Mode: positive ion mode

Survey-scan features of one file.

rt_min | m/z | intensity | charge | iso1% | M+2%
4.07 | 566.168 | 2.9e3 | 1 | 26 | -
4.08 | 727.221 | 3.7e2 | - | - | -
4.09 | 340.080 | 8.1e2 | - | - | -
4.13 | 451.126 | 3.4e2 | - | - | -
4.17 | 566.167 | 4.0e3 | 1 | 24 | -
4.17 | 1129.322 | 5.0e2 | 1 | 56 | -
4.17 | 587.148 | 4.3e2 | - | - | -
4.17 | 1151.297 | 3.6e2 | - | - | -
4.17 | 1693.385 | 2.4e2 | - | - | -
4.19 | 563.218 | 1.9e2 | - | - | -
4.25 | 236.184 | 6.4e2 | - | - | -
4.30 | 596.181 | 5.7e3 | 1 | 24 | 6
4.30 | 1242.250 | 2.9e2 | 1 | 100 | 54
4.30 | 648.089 | 2.8e2 | - | - | -
4.30 | 1212.337 | 2.4e2 | - | - | -
4.30 | 649.090 | 2.2e2 | - | - | -
4.30 | 617.161 | 5.2e2 | - | - | -
4.34 | 480.230 | 1.2e3 | 1 | 28 | -
4.34 | 338.092 | 3.1e2 | - | - | -
4.39 | 779.193 | 3.1e2 | - | - | -
4.40 | 758.219 | 4.5e3 | 1 | 28 | -
4.40 | 565.168 | 4.2e2 | 1 | 24 | -
4.40 | 1513.374 | 1.7e2 | 1 | 65 | -
4.40 | 536.240 | 1.6e2 | - | - | -
4.41 | 202.095 | 2.3e2 | - | - | -
4.41 | 787.226 | 7.5e3 | 1 | 42 | 11
4.41 | 482.246 | 7.8e2 | - | - | -
4.42 | 1411.374 | 2.1e2 | - | - | -
4.43 | 626.192 | 5.8e3 | 1 | 23 | -
4.43 | 1271.326 | 2.2e2 | - | - | -
4.43 | 1303.272 | 1.6e2 | - | - | -
4.44 | 647.170 | 4.5e2 | - | - | -
4.44 | 1302.288 | 1.6e2 | - | - | -
4.44 | 819.208 | 1.4e2 | - | - | -
4.46 | 480.232 | 1.0e3 | 1 | 31 | -
4.46 | 579.183 | 1.2e2 | - | - | -
4.52 | 801.233 | 1.4e2 | - | - | -
4.52 | 158.965 | 1.7e2 | - | - | -
4.53 | 683.160 | 2.4e3 | 1 | 28 | 9
4.53 | 653.151 | 2.5e2 | - | - | -
4.56 | 158.967 | 1.9e2 | - | - | -
4.57 | 433.119 | 1.0e3 | 1 | 26 | -
4.58 | 423.138 | 2.5e2 | - | - | -
4.63 | 347.173 | 4.9e2 | - | - | -
4.64 | 339.078 | 3.7e2 | - | - | -
4.66 | 503.199 | 1.8e3 | - | - | -
4.66 | 504.208 | 5.6e2 | - | - | -
4.66 | 341.149 | 4.3e2 | - | - | -
4.66 | 543.196 | 3.3e2 | - | - | -
4.66 | 520.207 | 3.1e2 | - | - | -
4.66 | 311.135 | 2.7e2 | - | - | -
4.66 | 505.200 | 1.4e2 | - | - | -
4.67 | 538.244 | 1.4e2 | - | - | -
4.67 | 609.198 | 1.3e2 | - | - | -
4.68 | 757.217 | 9.2e2 | - | - | -
4.68 | 147.049 | 1.3e2 | - | - | -
4.70 | 331.161 | 2.1e2 | - | - | -
4.72 | 463.131 | 9.2e2 | 1 | 24 | -
4.73 | 449.118 | 9.5e2 | 1 | 28 | -
4.77 | 479.128 | 3.8e2 | - | - | -
4.79 | 158.966 | 1.9e2 | - | - | -
4.82 | 577.166 | 1.6e2 | - | - | -
4.85 | 741.217 | 8.0e3 | 1 | 40 | 10
4.85 | 802.245 | 5.2e3 | 1 | 26 | -
4.86 | 763.200 | 1.6e2 | - | - | -
4.86 | 1571.408 | 1.4e2 | - | - | -
4.87 | 493.141 | 1.5e3 | - | - | -
4.87 | 331.088 | 5.4e2 | 1 | 21 | -
4.87 | 494.150 | 4.5e2 | 1 | 22 | -
4.88 | 772.230 | 7.3e3 | 1 | 24 | 6
4.88 | 794.202 | 2.2e2 | - | - | -
4.88 | 1595.310 | 1.5e2 | - | - | -
4.89 | 793.214 | 4.4e2 | - | - | -
4.89 | 825.156 | 1.9e2 | - | - | -
4.89 | 1541.406 | 1.6e2 | 1 | 101 | -
4.90 | 385.131 | 1.7e2 | - | - | -
4.91 | 577.176 | 1.3e2 | - | - | -
4.92 | 655.200 | 9.9e2 | 1 | 30 | -
5.00 | 671.205 | 2.6e2 | - | - | -
5.02 | 515.198 | 1.7e2 | - | - | -
5.04 | 639.203 | 3.2e3 | 1 | 29 | -
5.05 | 640.204 | 1.0e3 | - | - | -
5.07 | 609.197 | 2.7e2 | - | - | -
5.07 | 158.968 | 1.9e2 | - | - | -
5.10 | 577.165 | 1.2e3 | 1 | 33 | -
5.12 | 625.189 | 6.9e2 | - | - | -
5.13 | 741.220 | 1.3e3 | 1 | 38 | -
5.13 | 317.039 | 1.9e2 | - | - | -
5.15 | 787.226 | 1.4e2 | - | - | -
5.16 | 801.242 | 3.5e2 | - | - | -
5.17 | 771.231 | 1.3e3 | 1 | 42 | 13
5.18 | 158.964 | 2.0e2 | - | - | -
5.24 | 353.093 | 5.1e2 | - | - | -
5.25 | 158.968 | 2.0e2 | - | - | -
5.26 | 859.208 | 1.2e3 | 1 | 43 | -
5.30 | 493.118 | 5.9e3 | - | - | -
5.30 | 985.286 | 4.5e3 | 1 | 48 | 15
5.30 | 494.140 | 2.2e3 | - | - | -
5.31 | 495.152 | 6.2e2 | - | - | -
5.31 | 214.184 | 3.4e2 | - | - | -
5.31 | 1038.197 | 2.0e2 | - | - | -
5.31 | 1007.258 | 1.7e2 | - | - | -
5.33 | 463.131 | 7.5e2 | 1 | 24 | -
5.33 | 829.210 | 1.9e2 | - | - | -
5.48 | 659.214 | 1.8e2 | - | - | -
5.51 | 832.255 | 4.4e2 | - | - | -
5.52 | 493.143 | 1.1e3 | - | - | -
5.53 | 745.222 | 2.1e2 | - | - | -
5.54 | 689.223 | 1.8e3 | 1 | 38 | -
5.54 | 719.234 | 1.4e3 | 1 | 41 | -
5.54 | 515.162 | 4.4e2 | - | - | -
5.55 | 759.222 | 4.6e2 | 1 | 35 | -
5.59 | 801.234 | 1.2e2 | - | - | -
5.64 | 659.212 | 3.1e2 | 1 | 32 | -
5.65 | 719.232 | 2.6e2 | 1 | 45 | 15
5.67 | 801.241 | 7.7e2 | 1 | 39 | -
5.68 | 803.259 | 1.4e2 | - | - | -
5.70 | 567.181 | 1.5e2 | - | - | -
5.72 | 689.220 | 1.6e3 | 1 | 37 | -
5.76 | 771.235 | 1.5e2 | - | - | -
5.80 | 666.233 | 1.3e2 | - | - | -
5.81 | 411.046 | 5.6e2 | 1 | 24 | -
5.81 | 613.320 | 2.0e2 | - | - | -
5.81 | 635.303 | 1.9e2 | - | - | -
5.96 | 158.965 | 2.4e2 | - | - | -
6.00 | 158.967 | 2.5e2 | - | - | -
6.05 | 451.268 | 2.2e2 | - | - | -
6.06 | 473.243 | 9.2e2 | - | - | -
6.06 | 433.251 | 8.8e2 | - | - | -
6.06 | 271.195 | 4.7e2 | - | - | -
6.06 | 474.255 | 2.2e2 | - | - | -
6.06 | 659.216 | 1.3e2 | - | - | -
6.14 | 158.966 | 2.6e2 | - | - | -
6.22 | 111.024 | 1.3e2 | - | - | -
6.27 | 504.175 | 5.3e2 | - | - | -
6.27 | 433.251 | 3.3e2 | - | - | -
6.27 | 179.148 | 1.2e2 | - | - | -
6.28 | 473.243 | 1.4e3 | 1 | 27 | -
6.28 | 271.194 | 8.3e2 | - | - | -
6.28 | 451.264 | 7.4e2 | - | - | -
6.28 | 289.209 | 3.1e2 | - | - | -
6.28 | 272.201 | 1.7e2 | - | - | -
6.40 | 873.204 | 2.3e2 | - | - | -
6.42 | 761.245 | 2.7e3 | 1 | 40 | 12
6.42 | 801.237 | 1.2e3 | 1 | 42 | -
6.42 | 557.175 | 1.1e3 | 1 | 32 | -
6.42 | 796.286 | 2.8e2 | 1 | 42 | -
6.42 | 1579.405 | 2.3e2 | 1 | 81 | -
6.43 | 471.228 | 1.4e2 | - | - | -
6.49 | 158.965 | 2.5e2 | - | - | -
7.00 | 599.314 | 1.4e2 | - | - | -
7.09 | 331.088 | 4.4e2 | - | - | -
7.09 | 271.198 | 1.9e2 | - | - | -
7.70 | 482.243 | 5.0e2 | 1 | 46 | -
7.70 | 161.137 | 3.4e2 | 1 | 15 | -
7.70 | 269.088 | 1.6e2 | - | - | -
7.70 | 197.159 | 3.2e2 | 1 | 17 | -
7.70 | 271.093 | 1.5e2 | - | - | -
7.71 | 179.144 | 6.5e2 | - | - | -
7.71 | 279.095 | 2.1e2 | - | - | -
7.71 | 237.153 | 2.0e2 | - | - | -
7.72 | 279.099 | 2.2e2 | - | - | -
7.93 | 567.329 | 4.7e2 | 1 | 38 | -
7.93 | 550.319 | 1.9e2 | - | - | -
7.94 | 607.317 | 2.8e2 | 1 | 37 | -
7.95 | 607.324 | 2.8e2 | 1 | 37 | -
7.96 | 549.317 | 5.7e2 | - | - | -
7.97 | 638.250 | 2.1e2 | - | - | -
7.97 | 158.966 | 3.0e2 | - | - | -
8.26 | 158.966 | 3.0e2 | - | - | -
9.03 | 466.233 | 4.4e2 | - | - | -
9.05 | 795.355 | 3.4e2 | 1 | 47 | 18
9.06 | 387.184 | 1.2e3 | - | - | -
9.06 | 388.192 | 3.5e2 | - | - | -
9.06 | 432.247 | 1.7e2 | - | - | -
9.07 | 409.170 | 6.5e2 | 1 | 28 | -
9.07 | 467.238 | 1.6e2 | - | - | -
9.08 | 467.230 | 1.3e2 | - | - | -
9.20 | 418.231 | 3.1e2 | - | - | -
9.83 | 158.967 | 2.4e2 | - | - | -
10.13 | 158.964 | 2.2e2 | - | - | -
10.66 | 158.967 | 1.9e2 | - | - | -
10.84 | 112.019 | 1.3e2 | - | - | -
11.36 | 478.307 | 1.2e2 | - | - | -
11.39 | 520.351 | 2.3e2 | - | - | -
11.51 | 158.966 | 1.3e2 | - | - | -
11.69 | 158.967 | 1.3e2 | - | - | -
11.92 | 357.269 | 2.4e2 | - | - | -
11.92 | 445.320 | 1.5e2 | - | - | -
11.94 | 401.293 | 2.4e2 | - | - | -
11.98 | 112.020 | 1.7e2 | - | - | -
12.00 | 313.239 | 1.3e2 | - | - | -
12.06 | 496.349 | 1.7e2 | - | - | -
12.17 | 496.355 | 1.5e2 | - | - | -
12.19 | 313.243 | 1.3e2 | - | - | -
12.20 | 445.323 | 1.7e2 | - | - | -
12.22 | 401.298 | 2.7e2 | - | - | -
12.22 | 357.270 | 2.5e2 | - | - | -
12.25 | 184.994 | 1.2e2 | - | - | -
12.35 | 496.351 | 1.5e2 | - | - | -
